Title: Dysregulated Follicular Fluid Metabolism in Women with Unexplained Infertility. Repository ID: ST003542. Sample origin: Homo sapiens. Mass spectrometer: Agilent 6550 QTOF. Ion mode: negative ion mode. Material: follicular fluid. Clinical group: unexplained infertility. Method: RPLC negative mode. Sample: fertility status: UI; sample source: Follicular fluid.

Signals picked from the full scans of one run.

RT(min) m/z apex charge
17.47 220.8493 6.7e2 -
17.47 196.9420 6.1e2 -
17.47 122.9838 5.8e2 -
17.47 147.9061 5.7e2 -
17.47 214.8915 4.6e2 -
17.47 149.9030 4.3e2 -
17.47 170.8864 3.1e2 -
17.49 210.8973 3.0e3 -
17.49 192.8906 2.5e3 -
17.49 141.8674 8.5e2 -
17.49 157.8614 7.3e2 -
17.49 377.0860 4.9e2 -
17.49 118.9461 4.4e2 -
17.50 212.8937 1.6e3 -
17.50 214.8556 4.4e2 -
17.52 170.9437 1.9e3 -
17.52 170.8471 1.2e3 -
17.52 166.8548 1.2e3 -
17.52 200.9197 1.0e3 -
17.52 238.8923 6.3e2 -
17.52 171.0148 4.6e2 -
17.52 100.9552 4.4e2 -
17.54 296.9491 9.3e2 -
17.54 125.8721 5.8e2 -
17.54 218.9869 4.7e2 -
17.54 317.0029 4.5e2 -
17.54 150.9788 3.4e2 -
17.55 184.9495 1.5e3 -
17.55 218.9297 1.4e3 -
17.55 116.9494 8.7e2 -
17.55 198.9545 5.8e2 -
17.55 222.8457 5.5e2 -
17.55 268.8004 4.9e2 -
17.57 158.9507 1.8e3 -
17.57 168.9478 1.4e3 -
17.57 205.8382 1.2e3 -
17.57 207.8347 1.0e3 -
17.57 232.9306 8.7e2 -
17.57 250.8957 5.9e2 -
17.57 167.8345 4.9e2 -
